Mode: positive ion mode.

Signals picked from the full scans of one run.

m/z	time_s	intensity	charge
472.361	476	8.5e3	1
184.985	476	1.5e4	1
99.512	476	1.4e4	-
328.318	476	5.8e3	1
166.104	476	7.7e3	-
667.561	477	3.8e4	1
103.955	477	2.2e4	-
689.545	477	7.8e3	1
428.333	477	9.7e3	-
539.337	477	8.5e3	-
186.980	477	6.6e3	-
140.996	478	1.6e4	-
604.436	478	6.0e3	1
538.328	478	4.1e4	1
494.586	478	2.6e4	-
473.297	478	9.1e3	-
536.405	478	8.6e3	-
322.345	478	8.3e3	1
105.952	479	1.0e4	-
229.139	479	9.3e3	-
706.587	479	9.0e3	-
142.988	479	6.3e3	-
835.660	479	8.6e3	-
734.565	479	1.4e4	-
744.595	479	7.4e3	-
389.198	480	2.4e4	-
466.533	480	7.5e3	1
377.241	480	2.9e4	1
334.281	480	1.5e4	1
564.339	480	1.3e4	1
391.193	480	9.0e3	1
387.199	480	7.9e3	1
794.591	480	7.2e3	-
497.380	480	7.0e3	-
445.229	480	6.1e3	-
279.093	480	6.3e4	-
125.985	480	3.4e4	-
284.292	480	2.0e4	-
256.263	480	1.6e4	-
332.328	480	1.4e4	-
316.929	480	9.9e3	-
312.331	480	8.6e3	-
393.209	480	8.5e3	-
310.310	480	7.6e3	-
540.532	481	3.0e4	1
518.357	481	1.6e4	1
582.374	481	6.6e3	-
562.418	481	7.0e3	1
488.357	481	3.4e4	-
788.610	481	2.7e4	-
733.556	481	1.3e4	-
760.863	481	1.2e4	-
706.586	481	9.6e3	-
422.300	481	7.5e3	1
744.583	482	7.2e3	-
538.422	482	2.3e4	1
217.104	482	9.9e3	-
561.410	482	6.1e3	-
197.172	484	2.7e4	-
354.284	484	7.2e3	-
236.070	484	7.4e3	-
560.406	484	1.8e4	-
564.439	484	1.4e4	1
104.106	484	9.7e3	-
586.420	485	1.6e4	1
395.219	485	3.1e4	1
867.541	485	2.3e4	1
354.192	485	7.7e3	-
393.216	485	6.5e3	1
893.556	485	8.9e3	1
546.389	487	2.6e4	1
681.577	487	2.2e4	1
568.372	487	1.6e4	1
339.286	487	9.0e3	1
713.442	487	7.5e3	-
770.589	487	6.0e3	-
413.265	488	2.7e4	1
741.535	488	1.4e4	-
874.554	488	6.2e3	1
858.592	488	5.9e3	-
768.571	488	6.0e4	1
449.286	488	5.2e4	1
834.596	488	4.6e4	-
581.364	488	3.7e4	1
804.551	488	3.2e4	1
798.539	488	2.7e4	1
725.831	488	2.7e4	1
625.391	488	2.5e4	1
876.568	488	2.4e4	1
794.581	488	2.4e4	1
808.867	488	2.3e4	-
723.493	488	2.2e4	1
835.662	488	2.1e4	-
380.209	488	2.1e4	1
783.074	488	1.9e4	1
790.564	488	1.8e4	1
339.182	488	1.7e4	1
666.481	488	1.7e4	1
792.584	488	1.6e4	-
848.539	488	1.6e4	1
830.563	488	1.4e4	1
742.535	488	1.4e4	-
816.585	488	1.4e4	1
674.547	488	1.2e4	1
780.837	488	1.1e4	-
764.547	488	1.1e4	1
247.241	488	1.1e4	-
822.525	488	1.0e4	1
378.208	488	9.8e3	1
796.593	488	8.8e3	-
327.228	488	8.1e3	-
283.265	488	7.2e3	-
743.549	488	6.0e3	-
493.314	488	5.7e4	1
265.253	488	4.9e4	1
537.340	488	4.8e4	1
405.261	488	4.0e4	-
766.568	488	3.5e4	1
673.549	488	3.3e4	1
740.554	488	1.5e4	-
824.551	488	1.3e4	-
625.549	488	1.2e4	1
359.239	488	9.8e3	-
327.222	488	8.6e3	1
385.233	488	8.2e3	1
749.505	488	6.8e3	-
337.104	488	6.6e3	-
349.183	488	6.5e3	-
651.826	488	6.4e3	-
414.274	488	6.3e3	-
783.217	488	6.2e3	-
495.247	489	1.7e4	1
301.073	489	1.2e4	-
793.564	489	1.1e4	-
305.156	489	6.5e3	-
677.581	489	3.8e4	1
719.629	489	5.4e4	1
512.503	490	1.3e4	1
612.436	490	7.1e3	1
473.264	491	1.3e4	-
357.138	491	8.7e3	1
365.298	491	6.3e3	-
136.021	491	8.0e3	-
236.073	491	7.7e3	-
494.565	492	1.5e4	1
706.585	492	7.5e3	-
590.454	492	6.6e3	1
310.312	492	6.4e4	1
351.288	492	6.3e3	-
383.203	493	1.7e4	-
473.296	493	4.9e4	1
284.295	493	3.7e4	1
451.317	493	2.6e4	1
194.153	493	2.1e4	-
354.284	493	8.1e3	-
284.292	493	3.9e4	1
433.269	494	6.5e3	-
229.139	495	1.1e4	-
427.303	496	6.4e3	-
473.265	496	1.3e4	-
336.325	497	1.5e4	1
516.384	497	6.0e3	-
568.430	497	7.8e3	1
665.581	499	7.4e3	1
768.581	501	6.2e3	-
341.304	502	1.7e4	1
685.434	502	1.3e4	1
425.214	502	1.3e4	1
312.090	502	7.7e3	1
428.336	502	7.7e3	-
633.149	502	1.5e4	1
355.069	502	7.5e3	1
371.099	502	7.1e3	-
708.504	503	1.9e4	1
663.453	503	1.7e4	-
248.055	503	5.9e3	-
522.599	503	1.6e4	1
125.083	504	2.8e4	-
149.081	505	7.2e3	-
217.104	505	1.3e4	-
776.586	506	6.2e3	1
754.540	508	6.5e3	-
567.379	508	7.5e3	-
150.101	508	7.2e3	-
737.516	508	6.3e3	1
688.533	508	2.0e4	1
693.493	508	1.1e4	1
644.508	509	2.4e4	1
649.463	509	2.0e4	1
209.201	510	2.5e4	-
332.330	510	1.5e4	-
316.932	510	9.8e3	-
280.094	510	8.1e3	-
312.320	510	6.7e3	-
167.990	510	6.2e3	-
561.412	511	4.4e4	1
605.436	511	3.5e4	1
600.482	511	2.3e4	1
261.130	511	1.2e4	-
584.488	511	9.1e3	1
